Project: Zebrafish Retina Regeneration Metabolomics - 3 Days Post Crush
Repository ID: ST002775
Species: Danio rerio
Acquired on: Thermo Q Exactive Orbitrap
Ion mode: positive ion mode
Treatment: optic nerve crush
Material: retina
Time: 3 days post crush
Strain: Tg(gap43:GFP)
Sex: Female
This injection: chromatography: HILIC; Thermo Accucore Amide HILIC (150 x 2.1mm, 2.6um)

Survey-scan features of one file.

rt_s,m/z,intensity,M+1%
242,334.156,1.1e6,24
242,468.308,1.1e6,19
242,575.124,8.3e5,20
242,281.160,5.6e5,-
242,272.124,5.3e5,-
242,269.082,4.1e5,-
242,606.369,3.1e5,-
242,330.227,2.9e5,-
242,314.146,2.5e5,-
242,230.084,2.3e5,-
242,85.077,2.2e5,-
242,146.067,1.9e5,-
244,143.118,2.7e6,8
244,452.177,1.9e6,20
244,127.087,8.9e5,-
244,132.102,8.5e5,-
244,122.071,7.4e5,-
244,547.251,5.4e5,37
244,119.035,4.9e5,-
244,110.035,4.8e5,-
244,185.128,4.1e5,-
244,584.334,3.8e5,42
244,222.149,2.7e5,-
244,409.116,1.9e5,-
244,122.099,1.5e5,-
245,138.043,3.3e6,8
245,176.096,2.4e6,21
245,279.170,1.8e6,16
245,513.266,1.0e6,31
245,135.030,6.2e5,-
245,212.110,3.8e5,-
245,102.055,2.5e5,-
245,156.077,2.5e5,-
245,352.182,1.7e5,-
246,335.146,1.6e6,15
246,270.085,9.3e5,12
246,430.219,4.5e5,-
246,685.390,3.5e5,-
246,137.051,2.9e5,-
246,137.057,1.9e5,-
246,147.076,1.8e5,-
246,137.067,1.7e5,-
246,137.034,1.5e5,-
247,154.097,1.6e6,14
247,458.093,1.2e6,15
247,421.134,7.4e5,-
247,311.117,4.3e5,-
247,224.078,3.5e5,-
247,443.116,2.9e5,-
247,284.099,2.7e5,-
247,650.395,2.5e5,102
247,237.134,2.5e5,-
247,253.180,2.2e5,-
247,133.049,2.2e5,-
247,86.097,2.0e5,-
247,172.119,1.8e5,-
247,640.392,1.7e5,-
247,342.239,1.5e5,-
248,396.235,1.9e6,21
248,744.218,1.0e6,31
248,173.140,5.1e5,-
248,427.264,4.2e5,63
248,246.145,3.7e5,-
248,265.154,2.5e5,-
248,303.096,1.8e5,-
248,151.098,1.7e5,-
248,320.951,1.7e5,-
248,212.121,1.6e5,-
248,143.081,1.5e5,-
249,196.094,2.1e6,8
249,191.103,1.2e6,-
249,88.076,8.0e5,-
249,152.063,6.1e5,-
249,182.104,4.7e5,-
249,235.108,4.7e5,-
249,148.097,3.7e5,-
249,130.086,3.2e5,-
249,151.123,2.7e5,-
249,85.029,2.5e5,-
249,397.261,2.5e5,-
249,246.133,2.2e5,-
249,342.152,2.2e5,-
249,672.408,2.1e5,61
249,197.114,2.0e5,-
249,143.107,1.8e5,-
249,205.118,1.6e5,-
250,152.060,3.5e6,-
250,304.103,1.9e6,11
250,135.030,1.8e6,7
250,270.192,1.2e6,-
250,152.061,1.2e6,-
250,154.061,1.2e6,-
250,341.062,1.0e6,-
250,110.035,8.4e5,-
250,152.062,7.9e5,-
250,175.036,6.4e5,-
250,256.209,6.2e5,28
250,176.071,6.2e5,-
250,326.085,5.9e5,-
250,152.035,5.2e5,-
250,343.199,5.1e5,47
250,331.199,3.5e5,-
250,265.115,3.2e5,-
250,191.009,2.4e5,-
250,272.160,2.3e5,-
250,127.063,2.0e5,-
250,151.087,1.9e5,-
250,188.128,1.7e5,-
250,694.421,1.6e5,91
250,491.795,1.6e5,-
251,210.110,3.4e6,8
251,454.155,7.4e5,-
251,152.038,6.9e5,-
251,756.254,6.1e5,31
251,152.064,6.0e5,-
251,196.108,5.4e5,-
251,152.077,5.2e5,-
251,152.050,5.2e5,-
251,374.157,4.6e5,-
251,154.109,4.2e5,-
251,69.687,3.8e5,-
251,347.157,3.0e5,-
251,118.086,2.7e5,-
251,483.634,2.0e5,113
251,187.096,2.0e5,-
251,177.055,2.0e5,-
251,476.137,1.9e5,-
251,142.097,1.8e5,-
251,155.106,1.7e5,-
251,247.167,1.7e5,-
251,328.212,1.6e5,-
252,135.102,3.0e6,-
252,315.204,4.4e5,33
252,172.108,2.8e5,-
252,455.240,2.3e5,-
253,297.126,3.6e5,-
253,322.211,2.1e5,-
253,316.198,1.9e5,-
253,716.434,1.7e5,-
253,322.713,1.6e5,-
254,216.105,2.9e6,-
254,179.114,5.7e5,-
254,212.102,5.6e5,-
254,226.132,1.5e5,-
255,94.066,1.2e6,-
255,304.211,7.1e5,15
255,333.116,5.0e5,15
255,329.133,2.7e5,-
255,498.309,2.6e5,65
255,113.071,2.4e5,-
255,512.985,2.0e5,83
255,393.204,2.0e5,-
255,327.152,1.7e5,-
256,571.162,2.5e5,-
256,172.144,2.2e5,-
256,419.774,2.0e5,-
256,171.113,2.0e5,-
257,144.982,8.0e5,-
257,138.066,6.3e5,-
257,155.080,6.0e5,-
257,119.104,5.9e5,-
257,195.124,4.1e5,-
257,291.177,3.3e5,-
257,281.106,2.5e5,-
257,157.077,2.0e5,-
257,527.660,1.9e5,87
257,570.282,1.8e5,-
258,116.082,3.7e5,-
258,287.150,3.5e5,-
258,282.192,2.8e5,-
258,148.087,2.4e5,-
258,193.097,2.3e5,-
258,232.129,2.1e5,-
259,90.092,1.0e6,-
259,140.093,4.4e5,-
259,271.177,4.1e5,-
259,196.020,3.3e5,-
259,204.134,2.9e5,-
259,355.098,2.3e5,-
259,123.067,1.7e5,-
260,161.092,2.4e6,-
260,147.076,1.7e6,8
260,441.787,1.5e6,54
260,144.065,1.2e6,8
260,74.061,1.1e6,-
260,300.180,7.8e5,20
260,294.861,7.7e5,57
260,204.049,6.8e5,-
260,262.008,5.1e5,-
260,198.106,5.0e5,-
260,311.117,4.4e5,-
260,169.058,3.5e5,-
260,313.125,3.2e5,-
260,102.055,2.5e5,-
260,361.111,1.9e5,-
260,130.050,1.8e5,-
260,149.069,1.7e5,-
261,235.119,2.8e6,-
261,202.033,2.4e6,-
261,302.196,2.1e6,17
261,263.142,1.0e6,15
261,124.076,9.4e5,-
261,218.007,3.0e5,-
261,220.044,2.2e5,-
261,542.671,1.9e5,-
261,307.122,1.9e5,-
262,293.191,1.2e6,49
262,156.051,8.2e5,-
262,140.082,5.9e5,-
262,304.165,5.3e5,-
262,258.108,4.5e5,-
262,112.896,4.2e5,-
262,183.064,3.0e5,-
262,191.048,3.0e5,-
262,82.945,2.7e5,-
262,137.060,2.6e5,-
262,156.077,2.0e5,-
262,244.154,1.5e5,-
263,116.107,2.1e6,-
263,329.149,1.1e6,-
263,217.097,9.7e5,-
263,80.948,8.6e5,-
263,168.113,5.2e5,-
263,196.083,3.6e5,-
263,96.922,3.4e5,-
263,394.179,3.2e5,-
265,104.093,2.6e6,-
265,104.120,1.5e6,-
265,104.117,1.4e6,-
265,104.121,1.3e6,-
265,207.207,1.1e6,-
265,104.132,5.1e5,-
265,789.539,3.7e5,-
265,87.721,3.1e5,-
267,104.096,3.0e6,-
267,789.523,3.4e5,-
267,87.724,2.8e5,-
267,87.724,2.6e5,-
268,789.505,4.9e5,-
268,103.514,4.8e5,-
268,104.706,4.6e5,-
269,79.022,1.9e6,-
269,417.234,7.4e5,-
269,177.087,4.9e5,-
269,87.723,3.6e5,-
269,87.722,3.3e5,-
269,312.191,3.2e5,-
270,221.170,1.1e6,-
270,334.113,1.1e6,-
270,323.153,4.1e5,-
270,202.089,2.1e5,-
270,448.050,1.6e5,-
271,198.043,1.8e6,-
271,265.154,1.3e6,-
271,239.090,9.6e5,-
271,316.102,8.8e5,-
271,446.053,2.4e5,-
271,182.067,1.9e5,-
271,288.949,1.9e5,-
272,159.092,1.9e6,18
272,146.060,1.8e6,-
272,389.588,9.1e5,-
272,90.092,5.7e5,-
272,136.105,3.1e5,-
272,221.113,2.9e5,-
272,713.066,2.5e5,-
272,290.159,2.2e5,-
272,444.056,2.2e5,-
272,336.053,2.0e5,-
272,456.792,1.5e5,-
273,206.094,1.2e6,-
273,148.133,6.9e5,-
273,130.065,6.5e5,-
273,295.165,5.8e5,-
273,166.134,5.7e5,-
273,143.073,4.6e5,-
273,117.057,4.1e5,-
273,338.050,3.3e5,-
273,170.028,3.3e5,-
273,169.036,2.8e5,-
273,74.024,2.7e5,-
273,340.047,2.4e5,-
273,711.069,2.2e5,-
273,285.047,2.0e5,-
273,715.063,1.7e5,-
273,175.071,1.6e5,-
273,342.044,1.5e5,-
273,162.022,1.5e5,-
274,132.081,1.5e6,-
274,434.780,1.2e6,48
274,144.081,1.1e6,-
274,170.060,4.0e5,-
274,189.068,4.0e5,-
274,203.081,3.9e5,-
274,147.063,3.5e5,-
274,310.122,3.2e5,-
275,236.150,7.0e5,-
275,362.759,4.7e5,-
275,290.189,4.1e5,39
275,117.102,1.7e5,-
276,151.006,1.3e6,-
276,200.988,8.3e5,-
276,301.004,8.0e5,-
276,265.196,7.6e5,29
276,341.997,7.2e5,-
276,159.113,6.2e5,-
276,223.027,5.2e5,-
276,419.974,5.2e5,-
276,484.315,4.8e5,-
276,168.052,3.5e5,-
276,174.972,2.9e5,-
276,176.961,2.3e5,-
276,401.964,2.0e5,-
276,168.077,1.9e5,-
276,157.134,1.8e5,-
277,255.091,1.7e6,-
277,485.358,1.0e6,-
277,292.150,8.9e5,-
277,434.032,7.1e5,-
277,80.948,6.4e5,-
277,263.139,5.7e5,-
277,244.154,3.9e5,-
277,157.097,3.3e5,-
277,262.140,3.2e5,-
277,179.067,2.9e5,-
277,148.060,2.5e5,-
277,134.071,2.5e5,-
277,158.154,2.3e5,-
277,153.041,2.0e5,-
277,302.150,1.9e5,-
277,134.118,1.6e5,-
278,184.073,2.0e6,5
278,256.850,1.6e6,41
278,260.075,1.0e6,-
278,168.088,1.0e6,-
278,106.087,5.3e5,-
278,220.025,4.7e5,-
278,406.785,4.1e5,-
278,271.526,3.4e5,-
278,186.112,3.1e5,-
278,314.132,2.5e5,-
278,399.257,2.3e5,-
278,338.341,2.0e5,-
278,128.071,1.8e5,-
278,153.091,1.7e5,-
278,90.055,1.6e5,-
279,227.079,2.2e6,14
279,188.068,2.2e6,-
279,210.062,1.3e6,-
279,269.088,8.8e5,-
279,210.050,7.9e5,-
279,193.085,6.5e5,-
279,150.077,5.3e5,-
279,242.007,5.2e5,-
279,139.052,4.4e5,-
279,211.996,3.9e5,-
279,153.054,3.2e5,-
279,172.116,3.0e5,-
279,263.684,2.5e5,-
279,319.284,1.9e5,-
279,249.061,1.5e5,-
279,78.034,1.5e5,-
279,77.039,1.5e5,-
280,262.177,2.0e6,-
280,351.243,1.7e6,83
280,218.046,8.6e5,-
280,526.361,7.1e5,70
280,151.098,4.9e5,-
280,240.027,4.4e5,-
280,196.108,3.6e5,-
280,334.729,3.6e5,-
280,211.119,2.6e5,-
280,127.085,2.5e5,-
280,343.205,2.4e5,-
280,171.098,2.4e5,-
280,209.103,2.2e5,-
280,361.142,2.2e5,-
280,147.101,2.1e5,-
280,223.173,1.8e5,-
280,403.131,1.8e5,-
280,251.046,1.7e5,-
280,133.079,1.5e5,-
281,149.060,2.5e6,8
281,174.039,1.3e6,-
281,367.162,1.3e6,-
281,170.100,1.1e6,-
281,445.970,8.7e5,-
281,125.107,4.6e5,-
281,136.066,4.3e5,-
281,154.096,3.3e5,-
281,120.083,3.3e5,-
281,146.165,3.2e5,-
281,332.110,2.7e5,-
281,124.085,2.7e5,-
281,291.070,2.6e5,-
281,215.067,2.2e5,-
281,263.935,1.9e5,-
281,284.294,1.5e5,-
281,178.035,1.5e5,-
282,113.069,2.5e6,-
